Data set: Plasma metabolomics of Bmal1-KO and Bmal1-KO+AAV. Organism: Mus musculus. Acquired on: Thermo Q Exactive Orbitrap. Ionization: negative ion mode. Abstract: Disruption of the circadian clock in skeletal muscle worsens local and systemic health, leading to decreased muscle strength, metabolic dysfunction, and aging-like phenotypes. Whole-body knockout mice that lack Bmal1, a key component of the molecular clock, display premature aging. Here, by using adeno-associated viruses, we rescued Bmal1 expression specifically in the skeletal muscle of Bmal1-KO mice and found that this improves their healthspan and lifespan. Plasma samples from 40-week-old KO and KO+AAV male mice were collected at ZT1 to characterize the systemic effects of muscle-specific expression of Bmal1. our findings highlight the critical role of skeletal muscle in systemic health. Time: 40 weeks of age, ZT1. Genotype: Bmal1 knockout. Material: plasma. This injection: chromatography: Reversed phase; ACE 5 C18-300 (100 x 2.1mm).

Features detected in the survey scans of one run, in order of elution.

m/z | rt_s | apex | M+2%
287.034 | 399 | 4.3e5 | 4
301.056 | 399 | 6.1e5 | -
331.114 | 400 | 6.0e5 | -
336.072 | 400 | 6.0e5 | 3
161.082 | 400 | 1.6e5 | -
149.024 | 401 | 7.2e5 | -
173.986 | 401 | 1.5e5 | -
131.071 | 401 | 1.3e5 | -
141.030 | 401 | 1.1e5 | -
88.040 | 401 | 1.1e5 | -
460.193 | 401 | 5.4e5 | 5
355.075 | 401 | 4.8e5 | 3
354.078 | 401 | 2.6e5 | -
437.213 | 401 | 2.0e5 | -
276.062 | 401 | 1.9e5 | -
214.072 | 401 | 1.7e5 | -
88.004 | 401 | 1.7e5 | -
459.196 | 401 | 1.7e5 | -
254.080 | 401 | 1.5e5 | 32
330.117 | 401 | 1.5e5 | -
424.136 | 401 | 1.4e5 | -
138.056 | 402 | 3.0e5 | -
250.033 | 402 | 2.3e5 | -
266.070 | 402 | 1.2e5 | -
300.156 | 402 | 1.2e5 | -
283.068 | 402 | 4.0e5 | -
143.035 | 402 | 1.6e5 | -
219.077 | 403 | 3.9e5 | -
298.104 | 403 | 2.7e5 | -
222.096 | 403 | 2.5e5 | -
350.055 | 403 | 1.1e5 | -
265.083 | 404 | 1.2e5 | -
281.089 | 404 | 2.0e5 | -
176.986 | 404 | 1.2e5 | -
296.100 | 405 | 4.0e5 | -
410.070 | 405 | 1.1e5 | -
294.084 | 405 | 2.7e5 | -
248.078 | 405 | 1.3e5 | -
338.088 | 406 | 5.2e5 | 4
263.023 | 406 | 1.5e5 | -
218.997 | 406 | 1.1e5 | -
167.035 | 406 | 1.4e5 | -
327.094 | 407 | 2.2e5 | -
365.135 | 407 | 2.1e5 | -
217.015 | 407 | 1.3e5 | -
149.028 | 407 | 9.3e5 | 5
96.969 | 407 | 1.1e5 | -
225.088 | 408 | 8.0e5 | 2
158.082 | 409 | 3.9e5 | -
215.140 | 409 | 1.2e5 | -
202.108 | 409 | 1.1e5 | -
186.041 | 409 | 1.3e5 | -
324.093 | 410 | 1.4e5 | -
256.973 | 410 | 3.9e5 | 5
263.023 | 410 | 3.2e5 | 4
79.956 | 410 | 1.2e5 | -
109.029 | 411 | 4.7e5 | -
144.066 | 411 | 2.6e5 | -
278.955 | 411 | 1.9e5 | -
216.087 | 411 | 1.5e5 | -
322.102 | 412 | 1.1e5 | -
254.114 | 412 | 8.7e5 | 1
267.098 | 413 | 2.6e5 | -
323.037 | 413 | 2.7e5 | 9
180.038 | 413 | 1.5e5 | -
284.088 | 413 | 5.2e5 | 2
227.997 | 413 | 4.2e5 | 4
201.033 | 414 | 1.5e5 | 6
377.108 | 414 | 1.9e5 | -
88.004 | 414 | 1.5e5 | -
279.108 | 414 | 1.1e5 | -
131.071 | 414 | 4.8e5 | -
233.012 | 414 | 1.8e5 | 6
292.086 | 414 | 1.4e5 | -
107.050 | 415 | 1.6e5 | -
386.120 | 416 | 1.4e5 | -
261.007 | 416 | 2.5e5 | -
108.045 | 416 | 2.1e5 | -
216.030 | 416 | 1.8e5 | -
346.107 | 416 | 2.1e5 | 6
220.022 | 416 | 2.0e5 | -
187.014 | 416 | 1.8e5 | -
281.100 | 416 | 1.5e5 | -
265.030 | 417 | 2.1e5 | -
241.069 | 417 | 1.3e5 | -
213.004 | 417 | 3.1e5 | -
222.096 | 417 | 2.3e5 | -
247.022 | 417 | 1.7e5 | -
219.077 | 417 | 3.2e5 | -
295.139 | 417 | 2.7e5 | -
193.061 | 418 | 5.6e5 | -
249.063 | 419 | 2.6e5 | -
188.093 | 420 | 2.3e5 | -
345.082 | 420 | 2.0e5 | 5
131.071 | 422 | 4.6e5 | -
303.072 | 422 | 3.2e5 | -
242.943 | 423 | 1.3e5 | -
189.077 | 424 | 2.2e5 | -
244.026 | 424 | 1.5e5 | -
176.038 | 424 | 8.9e5 | -
331.091 | 424 | 1.8e5 | -
366.079 | 424 | 1.4e5 | 9
271.093 | 424 | 1.2e5 | -
357.178 | 425 | 1.4e5 | -
365.018 | 425 | 1.2e5 | -
303.072 | 425 | 3.8e5 | 2
393.036 | 426 | 1.2e5 | 12
271.130 | 426 | 1.6e5 | -
224.054 | 427 | 2.6e5 | -
216.041 | 427 | 2.4e5 | -
294.057 | 428 | 2.5e5 | -
270.096 | 428 | 1.7e5 | -
339.153 | 428 | 1.6e5 | -
243.059 | 428 | 1.2e5 | -
435.064 | 429 | 2.5e5 | 9
457.046 | 429 | 2.0e5 | 10
215.033 | 429 | 1.7e5 | -
162.839 | 429 | 1.6e5 | -
160.842 | 429 | 1.6e5 | -
254.985 | 429 | 1.4e5 | -
479.029 | 429 | 1.2e5 | -
300.981 | 429 | 1.1e5 | -
173.039 | 429 | 9.5e5 | 5
306.998 | 429 | 3.3e5 | 5
229.976 | 430 | 2.3e5 | -
246.007 | 430 | 1.2e5 | -
295.129 | 430 | 5.4e5 | 2
167.032 | 430 | 2.0e5 | -
279.995 | 430 | 8.1e5 | 8
233.103 | 430 | 2.4e5 | -
174.023 | 431 | 1.5e5 | -
308.081 | 431 | 1.7e5 | -
323.134 | 432 | 6.4e5 | 3
401.108 | 432 | 4.3e5 | 4
231.087 | 432 | 2.5e5 | -
180.973 | 432 | 3.2e5 | -
248.960 | 432 | 1.9e5 | -
327.083 | 433 | 1.6e5 | -
184.061 | 434 | 1.6e5 | -
227.103 | 434 | 1.3e5 | -
285.055 | 434 | 1.2e5 | -
175.097 | 434 | 1.1e5 | -
274.093 | 434 | 2.0e5 | -
261.007 | 435 | 7.1e5 | 4
354.119 | 435 | 4.8e5 | -
282.989 | 435 | 1.1e5 | -
233.012 | 435 | 3.3e5 | -
384.946 | 435 | 2.3e5 | -
313.092 | 436 | 2.1e5 | -
359.098 | 436 | 1.4e5 | -
232.946 | 436 | 1.3e5 | -
79.956 | 436 | 6.2e5 | -
230.949 | 436 | 3.6e5 | -
232.976 | 436 | 2.9e5 | -
242.974 | 436 | 1.4e5 | -
94.037 | 436 | 1.4e5 | -
252.948 | 436 | 5.4e5 | -
173.226 | 436 | 3.0e5 | -
79.956 | 437 | 6.9e5 | -
346.989 | 437 | 5.1e5 | 9
302.949 | 437 | 3.0e5 | -
172.752 | 437 | 2.4e5 | -
257.819 | 437 | 1.8e5 | -
255.822 | 437 | 1.6e5 | -
286.971 | 437 | 1.2e5 | -
199.804 | 437 | 8.2e5 | -
201.801 | 437 | 1.7e5 | -
308.117 | 437 | 1.7e5 | -
259.129 | 437 | 9.0e5 | -
564.951 | 437 | 1.2e5 | -
173.229 | 437 | 3.1e5 | -
172.759 | 437 | 1.3e5 | -
172.755 | 437 | 1.9e5 | -
436.958 | 437 | 1.6e5 | -
84.008 | 437 | 1.1e5 | -
531.080 | 438 | 2.0e5 | -
224.054 | 438 | 1.5e5 | -
253.119 | 438 | 8.9e5 | -
379.064 | 438 | 2.2e5 | -
220.064 | 438 | 2.0e5 | -
175.097 | 438 | 5.0e5 | -
252.037 | 438 | 2.6e5 | -
165.030 | 438 | 2.0e5 | -
90.027 | 438 | 1.4e5 | -
308.966 | 439 | 5.4e5 | 4
173.227 | 439 | 1.3e5 | -
257.969 | 439 | 1.1e5 | -
194.045 | 440 | 7.6e5 | -
285.005 | 440 | 2.0e5 | -
158.978 | 440 | 3.9e5 | -
88.988 | 441 | 3.3e5 | -
304.013 | 441 | 1.6e5 | -
210.040 | 441 | 1.2e5 | -
189.077 | 442 | 2.8e5 | -
219.087 | 442 | 1.9e5 | -
277.119 | 442 | 8.2e5 | 2
313.056 | 442 | 7.9e5 | 2
216.981 | 442 | 5.6e5 | 3
137.024 | 442 | 1.2e5 | -
345.106 | 442 | 1.1e5 | -
